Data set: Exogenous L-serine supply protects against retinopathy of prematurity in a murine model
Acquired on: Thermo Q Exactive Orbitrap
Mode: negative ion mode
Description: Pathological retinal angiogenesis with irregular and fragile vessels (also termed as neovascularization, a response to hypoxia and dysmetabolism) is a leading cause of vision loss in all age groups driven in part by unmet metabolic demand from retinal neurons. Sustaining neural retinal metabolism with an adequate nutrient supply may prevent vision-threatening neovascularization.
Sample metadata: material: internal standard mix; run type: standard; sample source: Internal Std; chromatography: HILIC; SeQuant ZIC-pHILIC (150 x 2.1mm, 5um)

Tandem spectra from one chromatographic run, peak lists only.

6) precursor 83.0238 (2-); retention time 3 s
#1 [62.1837,45]
#2 [62.9994,48]
#3 [64.2351,41]
#4 [69.9276,55]
#5 [78.3928,44]
#6 [78.3972,64]
#7 [83.0238,1000]
#8 [84.7859,44]
#9 [84.7909,43]
#10 [88.4991,49]

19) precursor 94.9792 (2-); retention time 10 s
#1 [75.9611,16]
#2 [76.9687,768]
#3 [84.7867,17]
#4 [94.9793,1000]

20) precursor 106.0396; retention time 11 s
#1 [64.0182,212]
#2 [65.0133,177]
#3 [69.9268,64]
#4 [106.0397,1000]

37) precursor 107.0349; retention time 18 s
#1 [64.0057,22]
#2 [65.0132,1000]
#3 [66.0084,96]
#4 [88.9923,20]
#5 [107.0351,737]

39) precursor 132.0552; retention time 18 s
#1 [65.0133,163]
#2 [67.0289,667]
#3 [85.1223,146]
#4 [91.0288,622]
#5 [105.0445,453]
#6 [128.9076,156]
#7 [132.0557,1000]

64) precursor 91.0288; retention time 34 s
#1 [50.0024,538]
#2 [54.0515,86]
#3 [62.9995,101]
#4 [63.9033,82]
#5 [66.8807,103]
#6 [91.0288,1000]

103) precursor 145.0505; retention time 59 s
#1 [60.9855,233]
#2 [80.0377,231]
#3 [118.0394,1000]
#4 [138.9573,231]
#5 [145.0502,474]

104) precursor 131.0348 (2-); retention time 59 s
#1 [64.8258,90]
#2 [65.0133,341]
#3 [69.9256,94]
#4 [78.3656,99]
#5 [78.3939,134]
#6 [84.7876,182]
#7 [88.4994,113]
#8 [89.0132,602]
#9 [90.0086,97]
#10 [131.0350,1000]

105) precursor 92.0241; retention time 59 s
#1 [50.0023,110]
#2 [65.0132,1000]
#3 [69.9246,176]
#4 [92.0241,550]

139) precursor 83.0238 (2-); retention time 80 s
#1 [56.6413,32]
#2 [62.2503,35]
#3 [62.2942,34]
#4 [62.7389,34]
#5 [63.0002,36]
#6 [69.9282,32]
#7 [78.3977,47]
#8 [83.0238,1000]
#9 [84.7846,37]
#10 [86.7442,32]

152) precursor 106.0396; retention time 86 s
#1 [61.9140,10]
#2 [64.0180,203]
#3 [65.0132,238]
#4 [68.0975,13]
#5 [106.0397,1000]

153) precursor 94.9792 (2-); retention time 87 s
#1 [76.9688,793]
#2 [87.2981,16]
#3 [94.9793,1000]

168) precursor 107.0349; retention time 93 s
#1 [65.0132,1000]
#2 [66.0084,115]
#3 [107.0351,707]

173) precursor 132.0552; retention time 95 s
#1 [65.0132,212]
#2 [66.8800,139]
#3 [67.0288,686]
#4 [69.8997,140]
#5 [69.9258,191]
#6 [81.0446,147]
#7 [91.0290,742]
#8 [105.0442,228]
#9 [122.0954,168]
#10 [132.0555,1000]

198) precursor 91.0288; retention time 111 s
#1 [50.0023,548]
#2 [63.0010,100]
#3 [64.0181,120]
#4 [67.9459,120]
#5 [91.0289,1000]

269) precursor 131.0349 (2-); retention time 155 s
#1 [60.4686,129]
#2 [64.8253,128]
#3 [65.0132,280]
#4 [69.9263,153]
#5 [78.3938,171]
#6 [84.7821,132]
#7 [89.0130,570]
#8 [90.0085,199]
#9 [100.6953,151]
#10 [131.0349,1000]

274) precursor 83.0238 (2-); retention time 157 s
#1 [62.1709,49]
#2 [62.5901,56]
#3 [63.8324,64]
#4 [67.0314,47]
#5 [69.9253,54]
#6 [69.9334,50]
#7 [78.3943,74]
#8 [78.3987,46]
#9 [83.0238,1000]
#10 [85.0352,59]

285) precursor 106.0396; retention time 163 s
#1 [64.0180,177]
#2 [65.0132,214]
#3 [68.0999,8]
#4 [69.8995,9]
#5 [91.9921,9]
#6 [106.0397,1000]

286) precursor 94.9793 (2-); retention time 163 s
#1 [68.0128,20]
#2 [76.9688,828]
#3 [88.5001,17]
#4 [94.9793,1000]

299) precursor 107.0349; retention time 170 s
#1 [65.0133,1000]
#2 [66.0084,120]
#3 [107.0351,694]

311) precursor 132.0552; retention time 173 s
#1 [65.0132,261]
#2 [67.0288,707]
#3 [69.9269,243]
#4 [69.9537,208]
#5 [91.0287,1000]
#6 [105.0444,334]
#7 [132.0552,969]

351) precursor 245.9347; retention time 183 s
#1 [57.9746,55]
#2 [134.0059,119]
#3 [165.9778,1000]
#4 [245.9352,27]

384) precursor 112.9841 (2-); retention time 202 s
#1 [60.8563,48]
#2 [62.2903,62]
#3 [62.7252,57]
#4 [63.5532,51]
#5 [63.8299,46]
#6 [68.9944,1000]
#7 [69.9253,53]
#8 [78.3932,69]
#9 [88.4983,62]
#10 [134.0613,50]

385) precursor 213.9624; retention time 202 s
#1 [57.9744,222]
#2 [63.0000,14]
#3 [87.9724,14]
#4 [134.0056,544]
#5 [134.0353,13]
#6 [134.0592,16]
#7 [150.0004,100]
#8 [213.9626,1000]

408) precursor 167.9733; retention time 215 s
#1 [57.9744,84]
#2 [58.9775,11]
#3 [59.9701,77]
#4 [66.8807,10]
#5 [69.9271,11]
#6 [93.9300,10]
#7 [102.0335,14]
#8 [134.0056,93]
#9 [136.0012,91]
#10 [167.9732,1000]

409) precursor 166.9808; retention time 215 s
#1 [54.0513,11]
#2 [57.9744,126]
#3 [58.9742,11]
#4 [58.9778,21]
#5 [61.9146,10]
#6 [103.0373,13]
#7 [134.0056,22]
#8 [135.0092,157]
#9 [148.9722,23]
#10 [166.9809,1000]

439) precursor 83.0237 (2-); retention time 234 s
#1 [60.7279,68]
#2 [61.5133,58]
#3 [62.5887,77]
#4 [66.5804,58]
#5 [69.9270,82]
#6 [71.6284,55]
#7 [78.3946,97]
#8 [83.0238,1000]
#9 [84.7879,73]
#10 [88.4993,58]

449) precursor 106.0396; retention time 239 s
#1 [64.0180,197]
#2 [65.0132,247]
#3 [69.8998,20]
#4 [69.9245,14]
#5 [106.0397,1000]

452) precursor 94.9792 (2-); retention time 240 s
#1 [60.4681,22]
#2 [76.9687,803]
#3 [78.3941,22]
#4 [84.7862,17]
#5 [94.9793,1000]

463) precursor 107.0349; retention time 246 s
#1 [64.0054,23]
#2 [65.0132,1000]
#3 [66.0085,125]
#4 [107.0351,697]

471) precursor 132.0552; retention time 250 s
#1 [54.0517,385]
#2 [67.0289,1000]
#3 [81.0446,262]
#4 [91.0289,990]
#5 [105.0441,430]
#6 [132.0552,775]

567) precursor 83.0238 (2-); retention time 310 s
#1 [60.7269,78]
#2 [62.1675,71]
#3 [62.2895,86]
#4 [66.8805,70]
#5 [69.9241,75]
#6 [69.9280,91]
#7 [78.3927,76]
#8 [83.0239,1000]
#9 [84.7815,89]
#10 [88.4987,69]

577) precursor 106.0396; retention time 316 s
#1 [55.9279,10]
#2 [64.0180,187]
#3 [65.0132,218]
#4 [79.9520,11]
#5 [98.9680,10]
#6 [106.0397,1000]

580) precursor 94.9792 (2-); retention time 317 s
#1 [61.5145,16]
#2 [69.9264,19]
#3 [76.9688,768]
#4 [84.7859,20]
#5 [94.9793,1000]

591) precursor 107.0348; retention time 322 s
#1 [64.0054,27]
#2 [65.0133,1000]
#3 [66.0085,107]
#4 [107.0351,715]

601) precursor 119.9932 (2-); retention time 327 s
#1 [60.4681,40]
#2 [63.9612,64]
#3 [65.2580,41]
#4 [69.9253,41]
#5 [76.9512,209]
#6 [78.3923,52]
#7 [84.7854,60]
#8 [88.5012,40]
#9 [115.5858,43]
#10 [119.9934,1000]

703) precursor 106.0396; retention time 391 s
#1 [64.0179,213]
#2 [64.9697,19]
#3 [65.0133,227]
#4 [67.0324,16]
#5 [69.9202,19]
#6 [69.9246,21]
#7 [88.9724,15]
#8 [106.0397,1000]

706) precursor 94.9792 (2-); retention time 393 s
#1 [60.4683,18]
#2 [62.2875,18]
#3 [76.9688,843]
#4 [79.9561,20]
#5 [94.9793,1000]

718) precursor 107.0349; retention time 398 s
#1 [55.9086,22]
#2 [65.0132,1000]
#3 [66.0085,114]
#4 [95.9863,21]
#5 [107.0351,679]

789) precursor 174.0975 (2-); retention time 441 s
#1 [59.4474,41]
#2 [62.2853,41]
#3 [63.2760,48]
#4 [69.9264,41]
#5 [75.0115,330]
#6 [78.3624,42]
#7 [78.3938,41]
#8 [88.4976,65]
#9 [156.0742,1000]
#10 [174.0978,912]

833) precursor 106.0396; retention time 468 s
#1 [64.0180,195]
#2 [65.0132,207]
#3 [69.9235,32]
#4 [102.0805,29]
#5 [106.0397,1000]

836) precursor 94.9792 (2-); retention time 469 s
#1 [61.6472,17]
#2 [69.9239,18]
#3 [76.9688,781]
#4 [84.7774,16]
#5 [94.9793,1000]

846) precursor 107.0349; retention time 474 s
#1 [65.0133,1000]
#2 [66.0085,113]
#3 [69.8951,31]
#4 [69.9220,51]
#5 [69.9475,31]
#6 [79.9542,28]
#7 [107.0352,708]

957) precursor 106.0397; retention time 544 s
#1 [60.9891,88]
#2 [62.9992,106]
#3 [64.0180,291]
#4 [65.0136,186]
#5 [69.9232,87]
#6 [69.9269,85]
#7 [106.0397,1000]

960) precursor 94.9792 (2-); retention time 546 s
#1 [76.9688,889]
#2 [78.3918,19]
#3 [94.9793,1000]

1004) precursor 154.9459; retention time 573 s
#1 [60.9886,16]
#2 [69.9236,15]
#3 [76.9688,30]
#4 [94.0536,13]
#5 [154.9461,1000]

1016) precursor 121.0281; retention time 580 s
#1 [69.8977,604]
#2 [69.9246,910]
#3 [121.0285,1000]

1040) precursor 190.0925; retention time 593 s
#1 [60.0822,17]
#2 [61.9921,16]
#3 [69.9211,18]
#4 [75.0116,163]
#5 [99.0533,134]
#6 [113.0646,20]
#7 [127.0758,226]
#8 [172.0691,500]
#9 [190.0927,1000]

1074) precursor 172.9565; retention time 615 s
#1 [76.9688,61]
#2 [94.9791,32]
#3 [154.9462,1000]
#4 [172.9568,292]

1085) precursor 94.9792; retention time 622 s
#1 [76.9688,827]
#2 [94.9793,1000]

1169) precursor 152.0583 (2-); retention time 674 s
#1 [65.2560,30]
#2 [78.3887,46]
#3 [84.7716,27]
#4 [88.4956,47]
#5 [97.5283,27]
#6 [100.6893,26]
#7 [107.0652,1000]
#8 [134.0480,568]
#9 [152.0585,493]
#10 [157.3266,28]

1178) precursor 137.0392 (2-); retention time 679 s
#1 [60.4686,133]
#2 [61.2505,129]
#3 [62.3183,149]
#4 [74.0228,162]
#5 [78.3899,169]
#6 [78.3945,151]
#7 [84.7720,177]
#8 [92.0461,1000]
#9 [119.0160,159]
#10 [137.0396,280]

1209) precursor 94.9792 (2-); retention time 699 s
#1 [69.9245,18]
#2 [76.9688,752]
#3 [78.3900,21]
#4 [88.4971,17]
#5 [94.9793,1000]

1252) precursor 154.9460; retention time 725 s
#1 [60.0816,19]
#2 [68.0981,16]
#3 [69.9241,17]
#4 [134.0569,25]
#5 [154.9461,1000]

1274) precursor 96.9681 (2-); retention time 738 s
#1 [78.9578,1000]
#2 [79.9561,121]

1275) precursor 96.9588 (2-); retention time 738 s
#1 [78.9578,1000]
#2 [79.9561,122]
#3 [96.9588,889]

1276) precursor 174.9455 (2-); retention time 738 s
#1 [76.9687,33]
#2 [78.9578,1000]
#3 [94.9792,25]
#4 [156.9236,61]
#5 [174.9481,41]

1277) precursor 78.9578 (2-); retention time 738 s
#1 [54.3808,12]
#2 [62.1150,12]
#3 [62.2819,14]
#4 [62.9627,15]
#5 [63.4135,18]
#6 [63.5529,12]
#7 [78.9578,1000]
#8 [84.7679,12]
#9 [88.4963,12]
#10 [90.6826,11]

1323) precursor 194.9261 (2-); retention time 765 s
#1 [78.3930,24]
#2 [79.9561,33]
#3 [96.9588,1000]
#4 [114.9349,48]

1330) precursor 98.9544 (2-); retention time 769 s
#1 [57.8436,23]
#2 [60.3395,26]
#3 [62.2782,20]
#4 [78.3884,30]
#5 [81.9519,101]
#6 [81.9599,20]
#7 [84.7678,28]
#8 [98.9546,1000]
#9 [100.6870,23]
#10 [107.8922,20]
